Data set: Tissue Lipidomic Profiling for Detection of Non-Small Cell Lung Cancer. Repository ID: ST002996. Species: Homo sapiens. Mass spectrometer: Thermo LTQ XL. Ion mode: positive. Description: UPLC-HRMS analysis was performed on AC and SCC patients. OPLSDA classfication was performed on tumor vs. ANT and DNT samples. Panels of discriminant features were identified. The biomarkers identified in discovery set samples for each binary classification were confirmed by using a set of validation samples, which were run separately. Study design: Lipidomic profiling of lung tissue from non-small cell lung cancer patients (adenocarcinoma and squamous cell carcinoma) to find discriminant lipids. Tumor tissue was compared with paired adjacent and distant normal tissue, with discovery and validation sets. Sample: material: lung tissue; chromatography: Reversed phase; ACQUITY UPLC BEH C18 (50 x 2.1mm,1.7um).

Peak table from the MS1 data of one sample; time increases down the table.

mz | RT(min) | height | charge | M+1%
102.0917 | 10.77 | 4.4e6 | - | -
704.5794 | 10.77 | 1.5e6 | - | -
588.5320 | 10.77 | 9.6e5 | - | -
723.5986 | 10.77 | 8.5e5 | - | -
640.5637 | 10.77 | 8.5e5 | - | -
648.5559 | 10.79 | 1.2e6 | 1 | 62
291.2164 | 10.79 | 8.9e5 | - | -
657.4849 | 10.79 | 6.7e5 | - | -
430.3761 | 10.79 | 5.9e5 | - | -
854.5867 | 10.79 | 4.5e5 | - | -
834.6526 | 10.81 | 5.0e6 | - | -
827.5748 | 10.81 | 9.8e5 | - | -
360.1497 | 10.81 | 6.2e5 | - | -
838.6868 | 10.83 | 4.2e6 | 1 | 32
215.1642 | 10.83 | 7.0e5 | - | -
754.6241 | 10.83 | 5.5e5 | - | -
862.6271 | 10.83 | 5.1e5 | - | -
721.6413 | 10.83 | 5.0e5 | - | -
842.6505 | 10.85 | 1.4e6 | - | -
271.2264 | 10.86 | 5.9e5 | - | -
227.0701 | 10.86 | 4.5e5 | - | -
848.6907 | 10.88 | 1.0e6 | - | -
741.5578 | 10.88 | 5.8e5 | - | -
717.5902 | 10.88 | 5.7e5 | - | -
741.5267 | 10.88 | 5.3e5 | - | -
788.0210 | 10.88 | 4.8e5 | - | -
103.1121 | 10.90 | 4.4e6 | - | -
690.5418 | 10.90 | 1.5e6 | - | -
904.5892 | 10.90 | 1.0e6 | 1 | 63
838.5570 | 10.90 | 6.2e5 | - | -
685.4348 | 10.90 | 5.9e5 | - | -
561.5240 | 10.90 | 5.8e5 | - | -
641.5110 | 10.92 | 1.4e6 | - | -
158.1175 | 10.92 | 8.1e5 | - | -
852.6443 | 10.92 | 7.6e5 | - | -
841.6821 | 10.92 | 6.5e5 | - | -
767.5411 | 10.92 | 5.6e5 | - | -
837.6834 | 10.94 | 7.8e6 | - | -
312.1917 | 10.94 | 7.3e5 | - | -
367.3359 | 10.94 | 5.2e5 | - | -
284.3310 | 10.94 | 4.7e5 | - | -
749.5308 | 10.96 | 7.9e5 | - | -
763.5317 | 10.96 | 5.1e5 | - | -
823.6026 | 10.98 | 4.1e6 | 1 | 36
742.5730 | 10.98 | 2.4e6 | 1 | 50
847.6910 | 10.98 | 1.7e6 | - | -
587.5481 | 10.98 | 1.7e6 | 1 | 31
780.5501 | 10.98 | 1.1e6 | - | -
766.6490 | 10.98 | 6.5e5 | - | -
624.6225 | 10.98 | 6.5e5 | - | -
297.2421 | 10.98 | 5.8e5 | - | -
691.5465 | 10.98 | 5.4e5 | - | -
655.5644 | 10.98 | 4.9e5 | - | -
612.5464 | 10.98 | 4.5e5 | - | -
682.4862 | 11.00 | 8.8e5 | - | -
784.5254 | 11.00 | 6.8e5 | - | -
833.5866 | 11.00 | 4.5e5 | - | -
251.1851 | 11.02 | 6.4e5 | - | -
430.3763 | 11.02 | 6.1e5 | - | -
822.5992 | 11.04 | 6.6e6 | - | -
788.6743 | 11.04 | 2.6e6 | - | -
666.5792 | 11.04 | 2.3e6 | 1 | 59
628.3742 | 11.04 | 1.6e6 | - | -
354.3365 | 11.04 | 9.5e5 | - | -
743.5412 | 11.04 | 9.4e5 | - | -
539.5226 | 11.04 | 8.1e5 | - | -
706.5923 | 11.04 | 6.5e5 | - | -
377.2179 | 11.04 | 5.9e5 | - | -
756.6340 | 11.06 | 6.6e6 | 1 | 42
773.5869 | 11.06 | 3.9e6 | - | -
875.6708 | 11.06 | 1.1e6 | - | -
746.6250 | 11.06 | 8.5e5 | - | -
644.5621 | 11.06 | 6.8e5 | - | -
631.5653 | 11.06 | 5.0e5 | - | -
738.6242 | 11.08 | 2.7e6 | 1 | 57
816.6687 | 11.08 | 1.1e6 | - | -
642.5140 | 11.08 | 5.3e5 | - | -
186.6396 | 11.08 | 5.3e5 | - | -
606.5527 | 11.10 | 4.4e6 | 1 | 24
623.6193 | 11.10 | 1.7e6 | - | -
827.6627 | 11.10 | 1.1e6 | 1 | 38
576.5706 | 11.10 | 8.3e5 | - | -
279.2317 | 11.10 | 6.7e5 | - | -
702.6495 | 11.10 | 5.9e5 | - | -
244.1907 | 11.10 | 5.8e5 | - | -
616.4994 | 11.10 | 5.0e5 | - | -
614.5484 | 11.12 | 8.8e5 | - | -
629.3774 | 11.12 | 5.7e5 | - | -
772.5836 | 11.14 | 8.3e6 | - | -
758.6396 | 11.14 | 1.0e6 | - | -
788.6742 | 11.16 | 3.0e6 | - | -
979.6847 | 11.16 | 8.3e5 | - | -
599.5803 | 11.16 | 6.4e5 | - | -
723.5106 | 11.18 | 9.6e5 | - | -
103.1121 | 11.20 | 4.4e6 | 1 | 9
883.6518 | 11.20 | 6.1e5 | - | -
757.5542 | 11.22 | 1.8e6 | - | -
692.5267 | 11.22 | 8.7e5 | - | -
707.5002 | 11.22 | 7.1e5 | - | -
631.4689 | 11.22 | 6.5e5 | - | -
